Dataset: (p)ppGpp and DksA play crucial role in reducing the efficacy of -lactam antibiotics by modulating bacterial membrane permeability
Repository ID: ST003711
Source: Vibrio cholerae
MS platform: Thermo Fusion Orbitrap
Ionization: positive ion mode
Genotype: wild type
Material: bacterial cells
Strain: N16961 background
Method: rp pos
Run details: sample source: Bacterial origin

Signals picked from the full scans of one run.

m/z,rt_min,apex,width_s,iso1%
141.0139,1.58,5.5e3,32,-
72.9373,1.58,5.2e3,21,-
381.1017,1.61,1.4e4,7,-
208.1777,1.61,7.0e3,23,-
299.1264,1.61,6.7e3,55,-
111.0554,1.61,6.7e3,94,-
225.1844,1.61,6.3e3,25,-
203.1066,1.61,5.5e3,16,-
138.0429,1.63,2.5e4,11,-
351.0549,1.63,2.2e4,9,-
298.1146,1.63,1.6e4,9,-
224.1142,1.63,1.2e4,11,-
182.1037,1.63,1.2e4,9,-
224.0778,1.63,7.8e3,11,-
265.2163,1.63,6.2e3,14,-
141.0547,1.63,5.5e3,11,-
175.0017,1.66,2.3e4,12,-
139.0026,1.66,2.3e4,12,-
262.9979,1.66,2.2e4,11,-
407.0434,1.66,2.1e4,11,-
409.0195,1.66,1.6e4,11,-
236.9982,1.66,1.6e4,12,-
438.9811,1.66,1.6e4,11,-
282.9302,1.66,1.2e4,12,-
239.2370,1.66,9.7e3,184,-
423.0085,1.66,9.5e3,7,-
165.1638,1.66,8.0e3,115,-
111.0077,1.66,6.9e3,7,-
175.0237,1.69,4.6e4,11,-
276.9867,1.69,4.6e4,14,-
291.9513,1.69,4.2e4,12,-
147.0288,1.69,3.9e4,14,-
292.9590,1.69,2.9e4,14,-
193.0343,1.69,2.4e4,14,-
157.0132,1.69,2.2e4,14,-
437.9730,1.69,1.8e4,9,-
171.1744,1.69,1.7e4,163,-
163.0182,1.69,1.3e4,216,-
205.1183,1.69,1.2e4,14,-
261.0092,1.69,1.2e4,11,-
230.9902,1.69,1.1e4,12,-
429.0253,1.69,1.1e4,7,-
281.0085,1.69,7.6e3,9,-
139.1392,1.69,6.5e3,18,-
394.3470,1.69,6.4e3,23,-
200.9724,1.69,5.4e3,23,-
144.1100,1.69,5.3e3,21,-
142.0863,1.69,5.2e3,25,-
151.9746,1.69,4.9e3,28,-
258.2509,1.72,9.6e3,168,-
103.0391,1.72,9.4e3,205,-
218.1833,1.75,5.7e3,28,-
226.0975,1.78,5.6e3,12,-
175.9606,1.78,5.5e3,37,-
189.9923,1.81,7.9e3,135,-
189.1122,1.81,6.7e3,32,-
344.0913,1.81,6.2e3,14,-
173.0803,1.81,6.1e3,16,-
201.1121,1.81,5.8e3,19,-
93.0128,1.81,4.7e3,12,-
152.0319,1.84,3.8e4,11,-
129.0547,1.84,1.0e4,62,-
97.0077,1.84,8.4e3,16,-
213.9227,1.84,8.1e3,20,-
331.2844,1.84,6.9e3,14,-
115.0503,1.84,6.4e3,12,-
165.0910,1.87,4.2e4,106,-
290.1347,1.87,1.4e4,14,-
281.2476,1.87,1.1e4,202,-
243.2320,1.87,6.6e3,19,-
81.0449,1.87,5.7e3,21,-
91.0544,1.87,5.5e3,18,-
139.9633,1.87,4.8e3,14,-
286.2822,1.90,8.4e3,122,-
193.1221,1.90,7.9e3,9,-
455.4073,1.90,6.3e3,19,-
90.0632,1.90,6.1e3,74,-
72.9373,1.90,5.6e3,11,-
164.1362,1.90,5.4e3,21,-
270.0138,1.93,2.0e4,9,-
280.0582,1.93,1.1e4,7,-
203.1795,1.93,1.0e4,385,-
225.0430,1.93,8.9e3,177,-
143.9969,1.93,5.4e3,14,-
245.1132,1.96,1.5e4,16,-
225.1842,1.96,7.8e3,19,-
354.0575,1.96,6.8e3,18,-
177.0071,1.96,6.1e3,14,-
280.0968,1.96,5.4e3,32,-
145.0346,1.96,4.8e3,9,-
298.0861,1.99,1.1e4,175,-
116.9474,1.99,7.5e3,92,-
172.1413,1.99,7.4e3,69,-
233.1133,1.99,7.3e3,14,-
142.1672,1.99,5.2e3,14,-
203.0080,2.02,1.1e4,7,-
237.1849,2.02,7.1e3,74,-
100.1122,2.02,6.7e3,46,-
278.1833,2.02,6.4e3,48,-
248.9674,2.02,6.0e3,11,-
430.0885,2.02,5.7e3,20,-
112.0758,2.02,5.6e3,12,-
141.0910,2.05,1.9e4,16,-
183.1015,2.05,1.4e4,28,-
316.1333,2.05,7.3e3,11,-
257.2111,2.05,6.8e3,16,-
104.0707,2.05,6.0e3,34,-
175.9767,2.05,5.4e3,21,-
185.1900,2.08,1.7e4,205,-
356.0692,2.08,1.3e4,193,-
141.0143,2.08,7.9e3,25,-
243.2319,2.08,6.5e3,12,-
181.0287,2.08,6.4e3,9,-
152.9691,2.08,5.8e3,32,-
293.1748,2.11,1.6e4,257,-
76.0395,2.11,1.4e4,202,-
239.0950,2.11,1.1e4,133,-
253.2526,2.11,8.9e3,259,-
128.1152,2.11,8.9e3,214,-
249.9771,2.14,3.2e4,11,-
375.0952,2.14,1.8e4,181,-
208.9299,2.14,1.7e4,9,-
389.1622,2.14,1.1e4,7,-
290.9798,2.17,3.8e4,7,-
286.0898,2.17,3.3e4,9,-
115.0390,2.17,2.7e4,11,-
321.9983,2.17,2.5e4,7,-
279.0292,2.17,2.3e4,7,-
207.0080,2.17,2.2e4,11,-
235.9614,2.17,2.1e4,9,-
307.9826,2.17,2.0e4,7,-
174.9914,2.17,1.8e4,9,-
162.9978,2.17,1.8e4,7,-
297.0399,2.17,1.7e4,7,-
187.0087,2.17,1.7e4,9,-
220.9969,2.17,1.6e4,7,-
311.0554,2.17,1.5e4,7,-
374.1031,2.17,1.1e4,112,-
119.0340,2.17,1.0e4,9,-
373.1899,2.17,1.0e4,7,-
366.0244,2.17,1.0e4,7,-
249.0057,2.17,9.0e3,7,-
193.1220,2.17,8.1e3,7,-
128.1071,2.17,7.0e3,103,-
221.9822,2.17,6.7e3,43,-
256.9905,2.17,6.4e3,7,-
468.1022,2.17,5.8e3,19,-
115.0867,2.17,4.2e3,18,-
246.0973,2.20,1.3e4,11,-
264.1078,2.20,1.2e4,11,-
203.0811,2.20,8.3e3,12,-
200.9724,2.20,7.3e3,48,-
130.1308,2.20,6.0e3,60,-
163.0390,2.20,5.6e3,43,-
117.1023,2.20,5.6e3,50,-
125.0710,2.20,4.7e3,21,-
202.1802,2.23,4.3e4,18,-
217.1183,2.23,3.7e4,20,-
188.1156,2.23,3.5e4,14,-
255.2683,2.23,1.6e4,189,-
149.0449,2.23,1.4e4,158,-
229.2162,2.23,1.3e4,189,-
213.2213,2.23,1.1e4,94,-
88.0394,2.23,5.5e3,55,-
125.9611,2.23,4.8e3,12,-
146.9740,2.26,1.2e4,140,-
156.1464,2.26,9.5e3,417,-
74.0683,2.26,7.6e3,151,-
223.1604,2.26,6.0e3,20,-
181.0860,2.26,5.0e3,14,-
136.9532,2.28,4.5e4,110,-
105.0034,2.28,3.1e4,135,-
141.0910,2.28,2.2e4,25,-
125.0026,2.28,1.2e4,108,-
215.2006,2.28,9.5e3,214,-
100.1122,2.28,5.9e3,23,-
90.9478,2.31,2.4e4,145,-
239.1490,2.31,7.8e3,129,-
237.0905,2.31,5.3e3,7,-
193.1219,2.34,1.1e4,11,-
245.9489,2.34,8.0e3,87,-
139.0390,2.34,7.0e3,67,-
431.0681,2.34,6.1e3,18,-
72.9373,2.34,5.7e3,12,-
146.9376,2.37,2.7e4,129,-
391.1088,2.37,2.0e4,179,-
153.0546,2.37,7.4e3,64,-
316.1334,2.37,7.3e3,12,-
97.0077,2.37,6.3e3,50,-
158.1257,2.37,5.8e3,16,-
174.0761,2.37,5.4e3,14,-
120.9809,2.40,3.3e4,161,-
329.0294,2.40,9.2e3,12,-
131.1067,2.40,8.9e3,89,-
343.9938,2.40,8.1e3,11,-
192.9794,2.40,6.5e3,71,-
211.1329,2.40,6.4e3,73,-
212.9642,2.40,5.2e3,34,-
278.5726,2.43,4.1e4,27,-
267.0588,2.43,3.9e4,12,-
